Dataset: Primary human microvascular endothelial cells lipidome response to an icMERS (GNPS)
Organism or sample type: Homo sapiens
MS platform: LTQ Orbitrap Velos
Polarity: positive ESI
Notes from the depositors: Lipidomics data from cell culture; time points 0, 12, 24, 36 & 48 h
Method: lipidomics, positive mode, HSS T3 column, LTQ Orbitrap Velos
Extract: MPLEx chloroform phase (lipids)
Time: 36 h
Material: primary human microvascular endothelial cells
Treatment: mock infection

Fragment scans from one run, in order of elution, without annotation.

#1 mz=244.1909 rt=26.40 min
> 30 %: 163.1485 181.1590 227.1647
10–30 %: 97.1011 107.0856 121.1014 198.1857
≤ 10 %: 95.0854 111.0805 111.1169 125.0961 244.1918

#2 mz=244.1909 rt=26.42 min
> 30 %: 227.1575
10–30 %: 198.1988 216.2132
≤ 10 %: 163.1590 181.2061 226.2701

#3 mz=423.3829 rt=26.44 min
> 30 %: 109.1012 123.1170 151.1484 405.3730
10–30 %: 95.0854 97.1011 111.0805 111.1168 121.1013 137.1327 149.1328 163.1485 191.1799 387.3631

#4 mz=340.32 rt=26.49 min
> 30 %: 298.3111 322.3101
10–30 %: 95.0855 97.1009 109.1012 111.1173 137.1324 295.3001 312.3272
≤ 10 %: 112.0768 121.1014 123.1171 270.2794 280.2648

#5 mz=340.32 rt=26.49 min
> 30 %: 298.3533 322.3435
10–30 %: 280.3349
≤ 10 %: 265.2475 282.3004 295.3625 305.2960

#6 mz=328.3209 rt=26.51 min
> 30 %: 310.3110 311.2948 328.3219
10–30 %: 95.0853
≤ 10 %: 97.1012 109.1011 111.1168 123.1169 156.1749 212.2375 267.2684 268.2992

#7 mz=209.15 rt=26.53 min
> 30 %: 149.0691 173.1751 191.1150
10–30 %: 163.1383 167.0439
≤ 10 %: 125.0598 131.0652 153.1637 192.1726

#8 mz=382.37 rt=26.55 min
> 30 %: 354.3784 364.3190
10–30 %: 340.3738 365.3190
≤ 10 %: 323.3275 326.3219

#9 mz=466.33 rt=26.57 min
> 30 %: 312.3732 448.3692
10–30 %: 449.4103

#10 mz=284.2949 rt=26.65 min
> 30 %: 200.1183 228.2464
10–30 %: 134.0886 140.0864 149.1806 158.1871 180.9393 223.2672 239.1463
≤ 10 %: 123.0191 135.1463 150.0454 151.1599 177.1570

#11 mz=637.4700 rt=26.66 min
> 30 %: 581.2724 629.0372
10–30 %: 502.8977
≤ 10 %: 377.9126 582.2573 607.0793

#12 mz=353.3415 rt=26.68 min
> 30 %: 95.0854 97.1011 109.1013 111.1170 123.1170 137.1328 149.1329 151.1485
10–30 %: 107.0855 121.1012 135.1171 163.1490 165.1642 191.1800

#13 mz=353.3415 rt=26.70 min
> 30 %: 335.3202
10–30 %: 109.0889 123.0945 151.1111 317.3889
≤ 10 %: 137.1335 165.1989 177.1963 191.1704 193.1864 233.2118 293.2097 297.2925 309.3336

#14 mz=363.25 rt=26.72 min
> 30 %: 247.1683 251.1084 307.1410 345.2613
10–30 %: 149.0118 163.0709 177.1449 195.1654 209.1526 223.1893 265.1552 305.2585 317.2896 327.3454

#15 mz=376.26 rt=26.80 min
> 30 %: 250.2937 358.3724 359.3248
10–30 %: 236.1735 293.2661 341.1883
≤ 10 %: 110.0734 123.0445 149.1460 157.1617 193.1519 292.3325 320.2669 340.3174

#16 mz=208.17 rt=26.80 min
> 30 %: 208.1699
10–30 %: 173.1327 191.1435
≤ 10 %: 95.0857 107.0855 124.1118 131.0854 149.1323 163.1484 180.1751 190.1603

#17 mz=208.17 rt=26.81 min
> 30 %: 191.1132
10–30 %: 173.1441 190.1471

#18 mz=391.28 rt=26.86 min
> 30 %: 149.0037 167.0118 279.1167 373.3793
10–30 %: 113.1054 261.0659 333.3893 335.3027 355.4071
≤ 10 %: 123.1106 191.2287 195.1662 289.3265 299.2422

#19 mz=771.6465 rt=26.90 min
> 30 %: 736.6358 753.5587
10–30 %: 659.5308 673.6807 692.6470 713.6062 754.6367 762.6691
≤ 10 %: 311.2889 420.3275 488.1892 671.6224 711.6274 715.2368

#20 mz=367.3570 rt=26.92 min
> 30 %: 95.0854 97.1011 109.1011 111.1168 123.1170 137.1326 151.1483 197.0601 322.3109
10–30 %: 121.1011 135.1170 149.1331 163.1485 165.1638

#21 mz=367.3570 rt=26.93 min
> 30 %: 349.3207
10–30 %: 109.0877 123.0982 125.0561 137.1812 151.1630 165.1533 193.2225 331.3558 350.2935
≤ 10 %: 97.0784 111.1034 207.1491 311.3175

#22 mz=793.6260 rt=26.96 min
> 30 %: 408.4189 509.2454 607.7172 608.6788 663.3661 695.6556 775.7984 776.6301
10–30 %: 264.9041 344.7669 652.6821 673.6870 733.5883 784.5992

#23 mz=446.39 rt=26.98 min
> 30 %: 226.2267 428.4128 429.2940 430.1706
10–30 %: 320.3538 346.3342 373.3315 390.2832 400.4518 411.2522 437.9892
≤ 10 %: 206.2485 308.2565 355.3885

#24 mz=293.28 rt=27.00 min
> 30 %: 167.0907 191.1804 275.2503
10–30 %: 123.0899
≤ 10 %: 85.1165 109.1294 125.0725 137.1698 149.1885 151.1722 177.1873 205.1614 235.2608

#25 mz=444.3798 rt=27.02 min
> 30 %: 426.4953 427.3794
10–30 %: 325.2075 343.0062 345.3960 371.3613 388.3301 409.4310
≤ 10 %: 165.8073 295.2247 307.3426 353.2880 399.3977 429.3658

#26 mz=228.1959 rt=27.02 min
> 30 %: 95.0854 109.1012 175.1485 193.1590 210.1857 228.1960
10–30 %: 97.1011 119.0856 133.1014 147.1172 151.1484 211.1696
≤ 10 %: 137.0963 149.1327

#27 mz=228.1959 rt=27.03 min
> 30 %: 175.1463 193.1441 211.1461
10–30 %: 210.1668

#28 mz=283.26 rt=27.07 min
> 30 %: 88.0755 102.1424 247.2405 265.2635 266.2978
10–30 %: 116.1264 149.1841 248.2743
≤ 10 %: 95.0936 109.1324 135.1525 144.1877 153.1466 195.2036

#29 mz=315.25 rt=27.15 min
> 30 %: 101.0232
≤ 10 %: 187.0761 203.1429 231.1736 259.2062 297.2968

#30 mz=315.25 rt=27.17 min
> 30 %: 101.0440 199.0943
10–30 %: 217.2097 297.3185
≤ 10 %: 57.0462 259.2097

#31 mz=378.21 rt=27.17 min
> 30 %: 95.0857 99.0436 104.9029 109.1017 115.0745 136.0757 149.0163 170.8877 171.1468 239.7495 307.7434 320.8009 360.3108 378.2063

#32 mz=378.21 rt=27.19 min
> 30 %: 360.3575 361.3497
10–30 %: 97.1190 115.1496 149.1367 157.1659 234.2238 248.2988 318.3732 343.3017 359.6561
≤ 10 %: 123.1435 294.3264 346.2799

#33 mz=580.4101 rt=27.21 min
> 30 %: 496.3274
10–30 %: 497.2986 524.4944 562.4309
≤ 10 %: 525.2509 563.4027

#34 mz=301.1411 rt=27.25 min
> 30 %: 301.1418
≤ 10 %: 140.1435 149.0608 171.1138 189.1277 203.1445 217.1223 240.2329 245.0771 270.2799 282.3154 283.3226

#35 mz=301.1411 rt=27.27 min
> 30 %: 245.2365 283.2435 284.3147
10–30 %: 139.0778 175.1345 189.2191 199.2100 217.1945 231.1639 240.2480 241.1458
≤ 10 %: 227.2202 255.3031 264.2949

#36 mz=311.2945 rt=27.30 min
> 30 %: 293.3194
10–30 %: 109.1146 123.1000 275.2591
≤ 10 %: 95.1202 97.1031 110.9848 149.1686 167.2146 177.2125 227.2098 255.3170 279.2757 294.2981

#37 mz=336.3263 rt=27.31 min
> 30 %: 318.3512
10–30 %: 97.0303 152.1965 248.2825 301.3037
≤ 10 %: 109.1459 123.1309 161.1951 205.2599 210.2180 217.1712 222.2781 240.2307 280.3242

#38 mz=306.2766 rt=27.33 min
> 30 %: 288.2335 289.0614
10–30 %: 162.1613 236.1882 248.1783 250.1296 264.2178
≤ 10 %: 136.1369 165.1294 180.1475 204.0879 219.1725 247.1608 260.3166

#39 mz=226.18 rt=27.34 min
> 30 %: 173.1328 226.1806
10–30 %: 95.0855 107.0856 163.1486 180.1386 180.1750 191.1436 208.1700 209.1541
≤ 10 %: 131.0859 149.1328 181.1590 198.1858

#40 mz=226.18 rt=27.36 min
> 30 %: 173.1604 191.1678 208.1566 209.1411

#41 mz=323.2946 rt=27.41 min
> 30 %: 95.0854 109.1013 113.0598 123.0806 123.1170 127.0756 137.0964 137.1328 151.1485 155.1070 165.1641 305.2848 323.2941
10–30 %: 277.2897

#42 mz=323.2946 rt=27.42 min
> 30 %: 277.2689 305.2838
10–30 %: 137.1297 169.0707 179.1967 183.1615 197.1520 211.1429 225.1721 239.1871 249.2359 253.2119 267.2368 287.2719

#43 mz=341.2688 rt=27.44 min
> 30 %: 267.2666 323.2894
10–30 %: 116.9604 229.1580 281.3441 285.3433 296.3245 299.2629
≤ 10 %: 181.1165 253.2947 257.2262 295.2998 324.1878

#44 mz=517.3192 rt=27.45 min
> 30 %: 461.2757 499.3526
10–30 %: 377.3656 457.4431 459.4344 471.4484 481.4990 500.3752
≤ 10 %: 405.2914 431.3466 441.3549 458.5399 482.3396 485.3688

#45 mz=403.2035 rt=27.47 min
> 30 %: 347.1961
10–30 %: 385.3443
≤ 10 %: 217.1579 291.1192 312.3530 329.1399 346.3087 384.4401

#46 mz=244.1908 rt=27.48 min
> 30 %: 163.1485 181.1590 227.1648
10–30 %: 97.1011 121.1014 198.1857
≤ 10 %: 95.0855 107.0855 109.1012 111.0805 111.1169 123.1171 125.0962 244.1916

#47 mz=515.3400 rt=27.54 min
> 30 %: 441.2562 459.2667
10–30 %: 403.2027
≤ 10 %: 471.2855 472.2878 497.3232

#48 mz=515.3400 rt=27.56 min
> 30 %: 459.2715 497.5042
10–30 %: 441.2927 496.5648
≤ 10 %: 403.3436 457.2702 471.3280 472.3181 498.3713

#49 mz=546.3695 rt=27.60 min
> 30 %: 528.5521 529.3862
10–30 %: 391.3207 487.0109 490.2741 511.1867 527.6125
≤ 10 %: 264.2819 268.2442 280.3457 459.3032 473.3110 488.3506

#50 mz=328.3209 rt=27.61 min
> 30 %: 310.3112 311.2950 328.3222
≤ 10 %: 95.0855 97.1010 109.1013 111.1167 123.1168 156.1750 212.2378 267.2692 268.3006 298.3112 300.3264

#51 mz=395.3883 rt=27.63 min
> 30 %: 95.0855 97.1011 109.1013 111.1169 123.1170 137.1328 151.1485
10–30 %: 125.1327 127.1119 149.1328 165.1643 191.1800 193.1955 233.2269

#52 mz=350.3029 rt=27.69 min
> 30 %: 332.3898 333.2937
10–30 %: 292.3567
≤ 10 %: 109.1232 125.1110 137.1362 167.1930 230.2631 237.2981 288.2990 294.2834 306.3832 308.2626 314.3921

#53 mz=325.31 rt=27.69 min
> 30 %: 95.0854 97.1010 109.1012 111.1168 121.1014 123.1170 137.1327 149.1328 151.1484 307.2997
10–30 %: 107.0856 125.0964 135.1170 163.1484

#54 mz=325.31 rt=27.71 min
> 30 %: 307.3597
10–30 %: 269.2552 283.2566 289.3532
≤ 10 %: 111.1232 149.1167 151.1907 177.2258 181.1975 199.2330 205.2393 213.1969 227.1820 255.3083

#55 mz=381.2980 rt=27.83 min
> 30 %: 363.3743
10–30 %: 137.1031 151.1804 325.3065 335.3758 345.3369
≤ 10 %: 95.1281 109.1354 165.1855 233.2009 307.3846 321.3989 362.3633 364.3885

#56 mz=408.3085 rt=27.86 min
> 30 %: 221.1436 250.1685 266.1935 295.1521 296.0706 362.4263 390.3560
10–30 %: 182.9574 220.1695 249.1671 278.0987 294.1931 389.4265 391.3960

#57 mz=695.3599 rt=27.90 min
> 30 %: 311.3882 594.4332 637.6317 677.5813 678.5251
10–30 %: 597.6455 608.5444 635.3876 639.5256 660.6915
≤ 10 %: 312.3865 565.2709 593.1094 676.5560

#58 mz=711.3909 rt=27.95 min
> 30 %: 653.5093 655.4539 693.4874
10–30 %: 599.6053 612.7116 613.6725 674.8416 675.8535 694.5043
≤ 10 %: 329.3747 610.6328 666.7075 673.9267 691.4845

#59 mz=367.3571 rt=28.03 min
> 30 %: 349.4045
10–30 %: 109.1064 123.1505 137.1484 151.1411 165.2093 193.2446 207.2471
≤ 10 %: 95.1337 179.1253 191.1897 225.2655 307.3494 309.1717

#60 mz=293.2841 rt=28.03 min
> 30 %: 293.2842
10–30 %: 109.1012 123.1170 167.1433 275.2738
≤ 10 %: 95.0855 97.0647 97.1011 111.1169 121.1012 125.0963 137.1328 149.1328 191.1799
